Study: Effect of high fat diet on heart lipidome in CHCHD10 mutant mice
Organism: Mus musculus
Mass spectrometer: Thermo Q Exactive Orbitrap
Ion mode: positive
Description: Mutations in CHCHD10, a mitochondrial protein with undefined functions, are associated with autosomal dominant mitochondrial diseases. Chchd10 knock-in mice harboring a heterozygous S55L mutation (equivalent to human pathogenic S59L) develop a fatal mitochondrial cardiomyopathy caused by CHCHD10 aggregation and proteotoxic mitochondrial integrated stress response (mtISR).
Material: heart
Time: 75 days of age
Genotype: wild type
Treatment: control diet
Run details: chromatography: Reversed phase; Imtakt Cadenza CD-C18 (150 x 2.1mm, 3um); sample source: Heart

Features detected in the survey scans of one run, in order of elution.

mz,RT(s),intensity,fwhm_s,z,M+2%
698.5417,564,9.9e5,10,1,10
942.5472,569,3.4e5,10,1,16
925.5205,570,1.8e6,10,1,15
947.5023,570,1.1e6,10,1,17
328.3210,570,1.1e6,10,1,3
569.4355,570,7.7e5,9,1,9
969.4843,570,5.0e5,10,1,15
632.5047,570,4.1e5,9,1,11
604.4727,570,3.7e5,10,1,9
337.2736,570,3.5e5,11,1,-
907.5102,570,3.4e5,11,1,21
368.4252,571,1.3e6,14,1,3
654.5155,575,1.2e6,10,1,8
342.3731,575,6.6e5,15,1,2
510.3559,575,2.9e5,10,1,7
925.5202,588,2.0e6,10,1,15
907.5097,588,6.2e5,10,1,15
942.5470,588,3.0e5,11,1,18
947.5019,589,1.3e6,10,1,15
610.4889,589,1.2e6,10,1,7
969.4840,589,6.0e5,11,1,16
459.4156,595,3.9e5,10,1,-
566.4628,605,9.3e5,10,1,6
565.3647,606,3.4e5,11,1,-
822.5634,608,1.5e6,23,1,19
569.3984,608,5.6e5,10,1,7
543.3828,608,2.8e5,9,1,-
310.3102,609,2.2e6,9,1,2
591.3801,609,6.3e5,10,1,5
439.3348,609,3.0e5,10,1,-
838.5591,610,3.4e5,21,1,-
820.5482,611,9.8e5,15,1,-
866.5898,611,4.9e5,23,1,18
996.2590,611,3.2e5,10,1,22
538.4232,611,3.0e5,11,1,-
848.5791,613,2.9e5,25,-,-
510.4518,616,3.9e5,12,1,-
702.2132,620,7.2e5,11,1,49
774.5638,621,1.7e6,12,1,14
800.5792,621,7.0e5,20,1,12
796.5462,621,6.8e5,11,1,-
522.4364,621,6.4e5,10,1,6
484.4358,621,5.6e5,12,1,-
381.2973,621,4.2e5,10,1,-
844.5457,621,3.7e5,21,1,-
846.5623,621,3.6e5,15,1,-
380.2090,621,3.0e5,12,1,40
818.5895,626,6.4e5,14,1,15
494.3603,627,7.1e5,10,1,4
256.2268,627,4.4e5,10,1,-
672.5047,627,3.6e5,12,1,-
459.4152,629,3.5e5,11,1,-
319.2993,630,4.9e5,10,1,-
336.3258,631,2.5e6,10,1,2
798.5636,634,5.8e5,14,1,-
772.5481,635,3.8e5,16,1,-
284.2945,638,3.4e5,12,1,-
391.2838,640,3.3e6,11,1,-
354.4090,640,2.5e6,16,1,-
413.2657,640,2.0e6,11,1,4
436.3417,640,1.4e6,10,1,5
429.2398,640,6.2e5,10,1,6
478.4099,640,2.8e5,10,1,-
340.3935,641,2.0e6,12,1,3
774.5635,643,4.8e5,11,1,-
326.3779,650,7.0e5,11,1,3
567.3801,651,4.9e5,11,1,5
545.3984,651,3.6e5,11,1,6
593.3957,652,6.1e5,10,1,7
571.4139,652,4.7e5,10,1,5
416.3731,657,4.6e5,14,1,4
393.2973,658,7.7e5,14,1,4
408.2793,658,3.7e5,10,1,75
580.4335,673,7.1e5,11,1,8
624.4467,673,3.2e5,11,1,10
798.5638,673,2.8e5,24,1,-
574.4381,675,6.4e5,11,1,9
473.3177,676,2.1e6,10,1,5
518.3757,676,4.7e5,10,1,6
560.4225,676,3.2e5,10,1,9
925.5197,688,1.4e6,13,1,16
947.5015,688,7.2e5,13,1,-
942.5463,688,3.4e5,11,1,17
969.4835,688,3.2e5,13,1,19
370.4041,715,1.4e6,19,1,4
856.5113,717,1.2e6,11,1,17
878.4933,717,3.7e5,11,1,17
850.5941,725,4.7e5,27,1,16
776.2314,728,5.2e5,11,1,58
852.5529,728,2.8e5,16,1,19
848.5786,735,3.1e5,19,1,-
802.5937,743,4.4e5,13,1,-
422.2927,746,3.0e5,13,1,-
321.3145,747,4.8e6,10,1,2
360.3227,747,1.4e6,11,1,-
303.3040,747,1.1e6,8,1,-
649.6587,748,6.7e5,10,1,-
312.3252,748,5.4e5,11,1,-
419.3147,748,4.7e5,44,1,-
282.2785,748,3.3e5,12,1,-
547.5188,749,4.4e5,11,1,-
832.5104,751,2.2e6,12,1,19
854.4922,751,7.1e5,11,1,-
876.4741,751,3.2e5,11,1,-
512.4666,754,4.0e5,13,1,-
850.5343,759,9.3e5,16,1,16
612.1619,759,4.2e5,18,1,41
826.5940,762,1.1e6,10,1,-
800.5782,762,5.6e5,10,1,-
905.5134,762,5.2e5,12,1,18
623.5029,762,4.7e5,14,1,12
900.5580,763,7.3e5,12,1,18
848.5772,763,3.8e5,11,1,-
883.5314,763,2.9e5,12,1,17
824.5777,764,4.7e5,14,1,-
798.5632,764,3.9e5,12,1,-
778.5368,767,5.1e5,14,1,17
552.1960,767,3.4e5,14,1,28
820.5477,768,2.9e5,12,1,-
802.5940,769,3.7e5,15,1,-
822.5629,769,3.5e5,22,1,-
728.5212,775,3.5e5,27,1,19
612.1622,776,4.1e5,11,1,43
808.5108,778,4.2e5,17,1,18
900.5501,781,7.9e5,12,1,17
869.3710,784,1.1e6,11,1,19
891.3527,784,7.0e5,11,1,21
956.4756,784,3.4e5,11,1,17
838.5581,784,3.4e5,13,1,-
914.4290,785,9.6e5,11,1,19
970.4916,785,6.9e5,11,1,28
876.5574,785,4.3e5,12,1,-
907.3266,785,4.2e5,11,1,27
886.3975,785,4.0e5,12,1,19
599.5022,785,3.6e5,12,1,-
881.5129,786,3.5e5,12,1,-
702.5056,786,3.0e5,15,1,-
816.5515,787,3.1e5,12,1,18
927.5338,789,3.4e5,16,1,16
1169.7136,790,3.1e5,14,1,28
854.5675,791,6.7e5,12,1,17
312.3253,792,2.2e6,11,1,3
754.5365,792,9.7e5,17,1,12
826.5339,794,6.1e5,14,1,-
1153.7188,796,3.5e5,14,1,26
717.5529,798,3.3e5,12,1,12
786.5054,801,1.7e6,14,1,15
808.4853,802,4.6e5,14,1,13
800.5180,811,9.4e5,13,1,-
628.6126,816,3.4e5,10,1,14
452.5179,816,2.8e5,11,1,-
608.4635,818,1.3e6,12,1,11
876.5486,819,2.2e6,12,1,-
802.5333,819,1.1e6,13,1,-
885.5432,819,7.1e5,16,1,-
892.5223,819,4.6e5,13,1,-
961.5257,819,4.2e5,12,1,-
812.5560,819,3.4e5,12,1,-
884.5388,823,1.2e6,18,-,-
326.3407,824,1.0e6,12,1,-
842.5070,824,9.7e5,13,1,22
911.5105,824,7.9e5,19,-,-
894.5214,824,4.0e5,14,1,-
826.5328,825,4.6e6,16,1,16
900.5569,825,2.6e6,12,1,27
623.5016,825,1.7e6,12,1,13
599.5018,825,8.8e5,12,1,12
927.4938,825,6.8e5,13,1,30
792.5508,825,3.1e5,13,1,21
925.5402,825,3.0e5,13,1,-
905.5126,826,1.9e6,12,1,22
788.5419,826,9.5e5,11,1,16
883.5304,826,9.2e5,12,-,-
793.4970,826,6.7e5,11,1,-
921.4809,826,3.4e5,11,1,24
771.5149,826,3.2e5,11,1,-
836.5192,829,1.0e6,11,1,14
880.5821,830,2.9e6,12,1,20
675.5416,830,2.9e6,12,1,9
697.5233,830,4.8e5,12,1,8
678.5050,831,1.4e6,13,1,12
931.5280,835,6.1e5,12,1,17
649.5176,835,5.5e5,13,1,15
909.5467,835,3.1e5,12,1,19
1020.7891,835,3.0e5,12,1,-
926.5734,836,8.4e5,13,1,21
339.2883,840,5.0e5,13,1,-
817.4938,840,3.0e5,11,1,-
795.5126,841,7.5e5,12,1,14
790.5588,841,7.3e5,12,1,-
773.5304,841,4.5e5,12,1,-
337.2726,841,4.3e5,12,1,-
762.5046,842,6.7e5,12,-,-
494.5647,843,3.1e5,12,1,-
798.5621,845,2.8e5,16,1,-
850.5921,846,4.6e5,11,-,-
826.5897,846,2.9e5,6,-,-
704.5199,847,2.7e6,27,1,10
852.2497,847,4.9e5,5,-,-
723.5376,848,2.6e6,10,1,-
851.2475,848,5.1e5,8,-,-
915.5239,848,4.6e5,5,-,-
937.5258,849,5.8e6,17,1,18
808.5100,849,2.9e6,13,1,14
953.4998,849,2.1e6,12,-,-
776.5170,849,8.6e5,8,1,-
889.6195,849,8.3e5,8,-,-
972.5024,849,6.8e5,8,-,-
728.5215,849,6.4e5,16,-,-
920.5363,850,3.1e6,15,1,17
910.5053,850,1.3e6,16,-,-
986.6753,852,7.9e5,15,-,-
831.4867,853,5.1e6,13,-,-
853.0506,853,4.9e6,13,1,-
830.4607,853,3.9e6,13,1,-
841.5528,853,1.5e6,12,2,-
954.5040,853,9.0e5,15,-,-
912.5114,853,7.9e5,7,-,-
435.2625,853,3.6e5,8,-,-
705.5501,854,8.9e5,8,-,-
855.5602,855,3.0e6,16,-,-
985.6737,855,1.1e6,19,-,-
914.5188,855,1.0e6,8,-,-
834.5259,856,3.7e6,12,1,18
849.5417,856,1.6e6,10,2,-
842.5609,856,1.1e6,9,-,-
989.5359,856,8.3e5,15,-,-
932.4922,856,6.9e5,17,-,-
856.5080,856,6.9e5,16,-,-
768.5526,857,8.1e5,14,-,-
861.5352,859,1.5e6,14,-,-
736.4906,859,1.4e6,10,1,-
809.5867,860,9.6e5,15,-,-
939.5304,860,8.6e5,7,-,-
874.6033,860,8.2e5,20,-,-
434.7600,860,4.8e5,7,-,-
888.6212,861,1.3e6,22,-,-
884.5259,862,4.2e5,7,-,-
624.4819,862,3.3e5,19,-,-
623.5014,863,5.2e5,13,-,-
862.5407,863,3.6e5,12,-,-
802.5335,864,4.4e6,14,1,-
903.4924,864,1.5e6,12,1,30
897.4846,864,1.3e6,10,1,-
818.5079,864,1.2e6,12,1,-
887.5085,864,3.9e5,7,-,-
810.5932,864,2.9e5,14,-,-
919.4661,865,3.2e5,5,-,-
774.5642,865,3.0e5,21,1,-
988.4710,865,2.8e5,8,-,-
624.5049,867,2.9e5,8,-,-
738.5056,868,4.8e5,12,-,-
739.5086,868,4.4e5,12,1,-
817.4951,868,3.2e5,8,-,-
812.5187,869,4.1e6,12,1,-
834.4977,869,6.0e5,7,-,-
464.4447,870,3.0e5,7,-,-
930.6032,871,1.0e6,12,1,20
372.3179,871,9.6e5,104,-,-
770.5104,871,7.0e5,12,1,18
742.5370,871,3.0e5,12,1,-
923.4989,872,2.2e6,12,1,17
929.5093,872,1.9e6,16,1,19
820.5818,872,4.8e5,12,1,-
798.5620,872,4.0e5,13,1,-
339.2884,872,3.1e5,15,-,-
840.5729,872,3.1e5,14,-,-
826.5333,874,2.1e6,12,1,-
800.4598,874,1.0e6,11,1,17
784.4857,875,4.2e6,13,1,15
906.5975,875,1.4e6,12,1,20
806.4695,875,8.2e5,13,1,16
842.5053,875,5.3e5,13,1,-
768.4917,875,5.3e5,13,1,-
621.4868,875,3.2e5,9,1,-
945.4829,875,3.0e5,18,1,-
752.5179,876,2.3e6,14,1,-
834.5991,876,8.3e5,16,-,-
1014.4874,876,3.2e5,14,-,-
416.3719,876,3.0e5,23,-,-
928.5880,878,6.6e5,15,1,-
651.5324,878,3.6e5,18,-,-
838.5342,879,3.8e5,14,1,-
933.5443,881,3.3e5,12,1,-
469.3640,883,3.1e5,8,1,-
857.5151,887,3.5e6,12,1,-
704.5207,887,2.2e6,15,1,-
814.5326,887,1.5e6,12,1,-
784.5137,887,1.3e6,12,1,11
879.4935,887,9.8e5,9,1,-
873.4818,887,5.0e5,13,-,-
575.5018,888,5.7e6,13,1,10
835.5296,888,2.8e6,12,1,18
816.5456,888,4.9e5,11,-,-
788.5566,889,3.4e6,14,1,-
756.6226,889,7.0e5,22,-,-
832.5096,889,5.4e5,13,-,-
613.2703,889,2.9e5,8,-,-
778.5338,890,5.9e6,26,1,-
896.5349,890,1.5e6,13,1,24
894.5394,890,5.1e5,12,-,-
864.5148,890,4.7e5,12,-,-
913.5258,891,3.7e6,14,-,-
686.1797,891,6.9e5,14,1,55
796.5140,891,3.7e5,7,-,-
825.5375,891,3.6e5,8,2,-
948.5022,891,3.3e5,15,-,-
810.5261,892,2.0e6,9,1,-
794.5077,892,1.4e6,27,-,-
965.5397,892,2.9e5,13,1,-
829.0519,894,1.3e6,10,1,-
864.6171,894,1.1e6,14,1,-
863.5092,894,6.4e5,19,-,-
886.5052,894,6.1e5,10,-,-
817.5573,894,6.0e5,13,2,-
422.7606,894,4.3e5,10,2,-
809.6811,894,4.1e5,15,-,-
906.5119,894,4.0e5,12,-,-
1015.6350,894,3.2e5,10,-,-
883.5282,895,4.8e6,12,1,-
861.5451,895,4.1e6,12,1,20
914.5312,895,2.1e6,14,1,-
850.6056,895,6.9e5,13,-,-
890.5200,895,6.5e5,14,1,-
961.6732,895,5.9e5,10,1,-
888.5093,895,4.0e5,9,-,-
900.5055,895,3.6e5,9,-,-
1015.4838,895,3.0e5,12,-,-
811.5840,897,3.7e5,15,-,-
899.5002,898,7.8e5,12,-,-
905.5076,898,6.4e5,14,-,-
887.5096,898,4.6e5,30,-,-
854.5637,901,5.1e6,14,1,-
870.5372,901,1.4e6,14,1,-
841.5531,901,8.0e5,12,1,-
939.5402,901,5.6e5,13,1,-
549.4864,901,5.4e5,14,1,-
803.5372,902,1.6e6,20,-,-
840.5466,902,8.3e5,19,-,-
771.5156,902,5.0e5,13,-,-
764.5568,903,5.7e6,12,1,12
626.2136,903,1.5e6,15,-,-
599.5015,903,1.3e6,13,1,-
894.4534,903,4.0e5,14,1,-
826.4754,904,5.7e6,12,1,19
647.5011,904,1.5e6,12,1,15
795.5122,904,5.7e5,28,1,-
889.6407,904,4.7e5,10,1,-
872.4743,904,3.9e5,13,1,-
802.5340,905,3.0e6,19,-,-
818.5096,905,8.5e5,16,-,-
628.2117,905,4.9e5,14,1,-
766.5345,905,4.9e5,14,1,-
464.4450,906,2.3e6,10,1,10
638.4976,906,1.1e6,20,-,-
848.4568,906,5.3e5,13,1,-
769.4961,906,2.9e5,16,-,-
792.5155,908,2.2e6,14,1,-
721.5838,908,1.3e6,12,1,14
482.4556,908,9.4e5,12,1,16
504.4373,908,6.9e5,13,1,-
627.2145,908,6.3e5,16,-,-
760.5134,908,3.9e5,7,-,-
900.4684,908,3.0e5,13,1,-
832.4847,909,2.8e6,15,1,14
366.3720,909,2.2e6,11,1,-
711.5394,909,1.7e6,11,1,12
692.5203,909,6.8e5,13,1,-
819.5118,909,4.8e5,18,-,-
917.4605,909,4.5e5,14,1,25
727.5130,910,3.3e5,11,1,-
834.5252,911,6.3e5,19,-,-
814.4954,911,4.8e5,14,1,-
643.4531,911,3.7e5,14,1,-
790.5708,912,3.2e6,26,1,-
850.5920,913,8.9e5,19,1,-
447.3457,913,4.1e5,18,1,-
824.5745,913,4.0e5,15,1,-
848.5733,913,3.3e5,8,1,-
760.4851,915,2.1e6,11,1,-
639.5003,915,4.7e5,16,1,-
811.6034,915,4.5e5,21,-,-
776.4605,915,3.8e5,11,1,-
340.3565,916,8.9e5,11,1,-
822.5968,916,5.0e5,15,1,-
666.5296,916,4.9e5,15,-,-
664.5136,917,2.9e5,14,-,-
889.5263,919,3.0e6,14,1,16
738.5410,919,1.2e6,12,1,16
810.6008,919,9.0e5,20,-,-
905.5037,919,6.8e5,17,1,-
836.5524,919,6.1e5,10,1,-
786.5283,919,5.3e5,14,1,-
888.7105,919,3.0e5,8,1,-
872.5352,920,1.3e6,14,-,-
875.5427,920,7.0e5,12,-,-
862.5066,920,4.9e5,13,-,-
866.5218,920,4.7e5,13,1,-
637.3065,920,2.9e5,5,-,-
868.5284,922,1.4e6,13,1,-
